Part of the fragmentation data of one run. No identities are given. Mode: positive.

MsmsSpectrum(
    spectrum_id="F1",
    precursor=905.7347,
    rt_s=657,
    peakList={243.1684: 25.4, 313.2103: 17.0, 371.1026: 17.2, 449.3384: 24.6, 538.2558: 20.1, 591.2611: 52.8, 625.2575: 36.0, 626.2705: 25.2, 627.2672: 28.6, 886.5572: 18.0, 887.7309: 32.3, 888.7285: 24.3, 903.5563: 40.5, 905.7280: 100.0}
)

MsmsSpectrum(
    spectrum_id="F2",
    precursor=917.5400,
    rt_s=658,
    peakList={517.2243: 14.1, 535.2378: 9.7, 552.2355: 31.6, 553.2383: 11.5, 579.2213: 20.3, 595.2537: 10.9, 621.2308: 24.0, 622.2405: 10.3, 639.2427: 100.0, 640.2454: 32.4, 641.2458: 11.5, 899.5268: 18.9, 900.5354: 11.8, 917.5457: 12.3}
)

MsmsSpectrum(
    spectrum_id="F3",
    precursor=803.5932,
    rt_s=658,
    peakList={121.1003: 3.0, 187.0348: 59.6, 190.1584: 2.9, 205.0451: 5.1, 205.1589: 3.0, 216.1376: 2.7, 346.3101: 2.9, 639.5474: 100.0, 640.5496: 47.9, 641.5549: 8.0, 745.5519: 2.8, 785.5734: 6.4, 798.2657: 3.1, 803.5911: 87.1}
)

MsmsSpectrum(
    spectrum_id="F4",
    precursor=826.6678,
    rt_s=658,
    peakList={147.1187: 51.2, 167.0694: 100.0, 207.1007: 24.5, 250.1184: 24.1, 262.2507: 47.7, 278.1395: 60.4, 322.1264: 54.2, 350.1933: 35.3, 368.2010: 56.4, 391.2816: 37.4, 452.3353: 29.8, 480.3442: 67.2, 481.3317: 36.7, 610.4705: 27.6}
)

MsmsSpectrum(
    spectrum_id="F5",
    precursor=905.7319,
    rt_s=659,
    peakList={299.0583: 30.8, 355.0705: 49.6, 356.0675: 22.7, 371.0969: 23.9, 381.2781: 21.2, 429.0954: 26.1, 445.1226: 19.5, 625.2603: 30.5, 627.2439: 19.2, 887.7132: 40.5, 888.7234: 35.4, 903.5568: 29.9, 903.7191: 17.0, 905.7369: 100.0}
)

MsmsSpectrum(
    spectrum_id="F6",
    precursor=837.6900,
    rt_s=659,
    peakList={244.1333: 27.4, 246.1477: 26.7, 274.1448: 12.5, 290.1360: 58.6, 313.2741: 13.7, 316.1192: 12.7, 334.1316: 15.1, 336.1432: 100.0, 337.1465: 27.3, 353.2676: 11.6, 354.1497: 12.3, 613.4790: 68.9, 614.4799: 12.6, 615.4930: 34.4}
)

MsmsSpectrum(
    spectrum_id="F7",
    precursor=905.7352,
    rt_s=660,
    peakList={223.0622: 17.9, 225.0417: 15.6, 297.0842: 14.4, 299.0601: 51.2, 355.0713: 100.0, 356.0718: 28.7, 359.0277: 41.0, 371.1003: 30.8, 429.0874: 34.0, 445.1155: 20.8, 627.2912: 18.6, 887.7225: 32.7, 903.5546: 18.8, 905.7359: 82.1}
)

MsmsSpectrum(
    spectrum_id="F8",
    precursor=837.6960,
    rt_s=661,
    peakList={244.1345: 13.5, 246.1445: 28.3, 290.1370: 43.5, 313.2699: 14.5, 318.1331: 33.8, 334.1291: 8.8, 336.1435: 100.0, 337.1488: 20.3, 353.2690: 12.9, 354.1492: 11.2, 375.2499: 12.7, 613.4802: 55.0, 614.4843: 21.6, 615.4976: 35.0}
)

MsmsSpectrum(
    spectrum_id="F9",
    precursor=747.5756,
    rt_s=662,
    peakList={109.1034: 2.2, 135.1165: 2.2, 151.0733: 4.4, 195.0637: 2.6, 223.0550: 3.0, 241.0725: 4.9, 242.0742: 6.6, 309.2774: 2.4, 523.3171: 7.6, 634.4255: 2.2, 635.4478: 16.4, 636.4550: 6.2, 745.5590: 5.5, 747.5746: 100.0}
)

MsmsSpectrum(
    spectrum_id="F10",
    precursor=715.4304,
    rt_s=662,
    peakList={263.2404: 8.1, 437.2031: 25.8, 459.1886: 17.4, 460.1971: 7.9, 573.4882: 8.4, 597.4872: 14.7, 598.5039: 5.7, 599.5033: 27.8, 600.5005: 5.0, 618.4649: 5.0, 619.4783: 18.8, 620.4733: 6.2, 621.4789: 6.8, 715.4310: 100.0}
)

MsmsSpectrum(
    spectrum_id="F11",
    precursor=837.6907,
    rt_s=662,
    peakList={169.0487: 14.8, 244.1313: 22.9, 246.1458: 30.4, 247.1503: 13.1, 290.1374: 19.4, 313.2715: 18.0, 318.1334: 15.9, 334.1309: 17.3, 336.1434: 82.4, 337.1506: 22.3, 579.2828: 12.8, 613.4775: 100.0, 614.4827: 40.7, 615.4996: 47.8}
)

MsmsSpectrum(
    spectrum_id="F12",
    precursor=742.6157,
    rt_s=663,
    peakList={169.0497: 16.8, 179.0326: 6.4, 179.0714: 9.4, 195.0620: 20.7, 197.0837: 16.8, 221.0419: 24.5, 223.0587: 15.4, 239.0546: 41.8, 240.0581: 6.3, 241.0708: 100.0, 242.0752: 9.7, 259.0786: 9.8, 461.2010: 9.4, 740.6095: 7.1}
)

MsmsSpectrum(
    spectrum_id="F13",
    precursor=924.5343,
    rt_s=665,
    peakList={551.2061: 20.3, 556.1943: 7.4, 569.2192: 11.2, 595.1960: 12.9, 601.2471: 6.7, 627.2206: 17.2, 628.2225: 5.8, 629.2277: 9.4, 645.2325: 100.0, 646.2375: 45.4, 647.2337: 7.9, 863.5012: 6.4, 922.7325: 6.6, 924.5336: 34.4}
)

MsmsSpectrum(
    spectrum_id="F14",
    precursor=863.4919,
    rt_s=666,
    peakList={290.1332: 4.3, 329.0245: 4.8, 535.2289: 5.3, 583.2549: 8.8, 585.2502: 4.2, 605.2299: 10.8, 606.2330: 4.9, 607.2593: 5.5, 608.2604: 6.7, 639.4988: 12.6, 641.5261: 5.8, 859.7007: 5.3, 861.4741: 85.8, 863.4961: 100.0}
)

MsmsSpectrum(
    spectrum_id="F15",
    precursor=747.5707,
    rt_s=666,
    peakList={95.0843: 5.6, 151.0577: 4.6, 161.1362: 7.5, 196.0662: 3.8, 206.1145: 3.9, 241.0667: 5.6, 242.0703: 5.3, 521.3361: 3.8, 633.4161: 4.4, 634.4161: 5.9, 635.4759: 5.8, 743.5422: 4.0, 745.5511: 28.9, 747.5750: 100.0}
)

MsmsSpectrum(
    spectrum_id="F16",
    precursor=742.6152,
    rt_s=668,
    peakList={149.0598: 6.9, 151.0716: 9.5, 169.0490: 26.0, 169.0819: 16.7, 179.0696: 7.2, 194.0347: 7.8, 195.0658: 19.3, 197.0809: 16.5, 223.0601: 16.7, 239.0533: 40.6, 241.0710: 100.0, 259.0738: 19.6, 522.2989: 11.5, 599.4933: 8.3}
)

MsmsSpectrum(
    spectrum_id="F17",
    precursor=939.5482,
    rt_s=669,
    peakList={556.1948: 46.9, 557.1977: 19.6, 558.2014: 10.0, 574.2025: 9.2, 575.2033: 4.3, 587.2195: 3.2, 629.2235: 100.0, 630.2261: 49.5, 631.2243: 23.4, 632.2279: 4.3, 647.2335: 3.5, 661.2489: 11.5, 662.2466: 4.9, 939.5462: 8.4}
)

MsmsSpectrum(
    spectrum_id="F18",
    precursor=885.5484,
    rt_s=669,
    peakList={135.1182: 1.2, 175.1283: 1.6, 547.2510: 2.1, 575.2029: 1.4, 575.2594: 6.1, 576.2628: 3.8, 591.2515: 1.7, 605.2382: 4.3, 606.2593: 1.3, 607.2510: 2.0, 825.5474: 5.5, 826.5328: 1.4, 827.5502: 1.3, 885.5508: 100.0}
)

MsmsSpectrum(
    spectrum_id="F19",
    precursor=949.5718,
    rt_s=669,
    peakList={503.2325: 14.1, 504.2596: 12.8, 621.2279: 10.9, 628.2510: 12.9, 629.2523: 11.4, 637.2640: 10.7, 638.2711: 10.9, 670.2629: 100.0, 671.2690: 87.2, 672.2755: 21.7, 673.2910: 13.4, 915.5551: 24.8, 947.6663: 13.7, 949.5626: 39.3}
)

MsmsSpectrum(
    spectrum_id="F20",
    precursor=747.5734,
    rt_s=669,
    peakList={122.1105: 8.9, 150.0648: 7.4, 179.0655: 7.3, 295.1159: 7.9, 353.3304: 8.2, 521.3067: 13.0, 523.3254: 7.5, 633.4291: 39.3, 634.4360: 17.0, 634.4744: 16.5, 635.4506: 19.7, 695.6989: 8.3, 745.5616: 100.0, 747.5732: 39.9}
)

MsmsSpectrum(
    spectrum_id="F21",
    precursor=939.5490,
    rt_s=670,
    peakList={556.1965: 46.4, 557.2002: 21.2, 558.1973: 8.6, 574.2087: 8.0, 575.2102: 4.3, 588.2142: 3.1, 629.2257: 100.0, 630.2277: 52.9, 631.2279: 27.3, 632.2272: 5.8, 647.2393: 4.8, 661.2506: 10.0, 662.2495: 4.7, 939.5501: 6.6}
)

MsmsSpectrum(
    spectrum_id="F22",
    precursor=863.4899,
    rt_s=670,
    peakList={121.0998: 5.1, 125.0935: 4.5, 155.1054: 4.7, 173.1304: 5.7, 267.2096: 5.0, 342.1372: 4.5, 407.2260: 5.8, 569.2640: 4.7, 583.2586: 17.6, 584.2429: 6.7, 605.2474: 9.5, 607.2479: 15.2, 861.4725: 65.0, 863.4999: 100.0}
)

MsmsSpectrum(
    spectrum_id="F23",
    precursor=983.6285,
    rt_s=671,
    peakList={111.1241: 15.6, 547.2335: 20.5, 548.2272: 16.7, 601.2593: 15.1, 607.2583: 80.4, 608.2637: 79.1, 609.2576: 40.0, 643.2570: 18.2, 702.2849: 18.6, 703.3110: 24.0, 886.5626: 100.0, 887.5591: 30.9, 888.5754: 20.4, 981.6027: 78.6}
)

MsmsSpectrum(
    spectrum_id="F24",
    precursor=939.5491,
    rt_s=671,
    peakList={556.1952: 49.8, 557.1979: 24.1, 558.2010: 11.4, 574.2079: 10.8, 575.2089: 5.2, 587.2114: 4.0, 629.2240: 100.0, 630.2275: 51.3, 631.2260: 22.1, 632.2281: 6.0, 647.2381: 3.7, 661.2526: 8.7, 662.2559: 5.8, 939.5464: 8.9}
)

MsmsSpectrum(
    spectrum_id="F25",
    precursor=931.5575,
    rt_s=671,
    peakList={565.2450: 78.4, 566.2509: 57.9, 567.2513: 14.8, 593.2397: 9.1, 621.2278: 10.8, 622.2390: 5.5, 625.2603: 7.3, 653.2612: 100.0, 654.2665: 37.6, 655.2698: 11.6, 844.5501: 6.0, 899.5275: 6.0, 903.5527: 5.3, 931.5543: 18.8}
)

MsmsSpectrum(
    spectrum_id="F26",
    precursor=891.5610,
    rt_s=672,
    peakList={283.2515: 12.2, 569.2360: 21.2, 569.2740: 32.5, 570.2460: 21.3, 571.2613: 40.3, 612.2593: 100.0, 613.2667: 97.0, 614.2639: 35.6, 849.5446: 25.8, 850.5573: 10.8, 887.5619: 12.4, 888.5686: 19.5, 889.5767: 18.3, 891.5673: 57.3}
)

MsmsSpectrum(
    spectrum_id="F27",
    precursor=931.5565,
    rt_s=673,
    peakList={565.2425: 90.5, 566.2491: 69.4, 567.2510: 27.4, 593.2403: 9.1, 594.2427: 6.3, 621.2307: 13.2, 622.2328: 6.6, 652.2527: 5.8, 653.2579: 100.0, 654.2635: 43.2, 655.2832: 6.8, 844.5468: 5.5, 904.5536: 5.3, 931.5515: 23.8}
)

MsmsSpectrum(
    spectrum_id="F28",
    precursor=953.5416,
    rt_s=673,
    peakList={571.2289: 8.7, 573.2466: 10.6, 587.2187: 22.9, 615.2214: 10.8, 643.2161: 23.6, 644.2094: 16.1, 645.2047: 12.5, 670.2405: 8.3, 675.2387: 100.0, 676.2512: 31.6, 676.2914: 21.8, 677.2468: 9.8, 678.2230: 8.7, 953.5432: 89.6}
)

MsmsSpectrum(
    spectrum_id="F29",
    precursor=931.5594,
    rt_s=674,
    peakList={565.2443: 92.1, 566.2520: 68.4, 567.2545: 23.2, 568.2507: 5.7, 593.2413: 11.0, 594.2422: 5.7, 621.2388: 12.0, 622.2413: 6.8, 625.2704: 7.6, 653.2609: 100.0, 654.2659: 34.9, 655.2651: 7.3, 844.5496: 6.5, 931.5566: 20.6}
)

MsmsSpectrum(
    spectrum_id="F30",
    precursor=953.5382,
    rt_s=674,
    peakList={571.2302: 13.3, 587.2258: 29.1, 588.2256: 26.2, 614.2778: 4.6, 643.2225: 23.4, 644.2144: 9.2, 645.2253: 8.3, 675.2404: 100.0, 676.2429: 27.6, 677.2510: 5.1, 678.2521: 5.2, 872.5402: 4.8, 951.6072: 6.1, 953.5427: 72.0}
)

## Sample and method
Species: Acer (maple)
Mass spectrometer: maXis
Run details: extract: DCM:MeOH 2:1; method: maXis Q-TOF, C18, positive ESI; material: maple leaves
Dataset: 3DAtta texana fungus garden
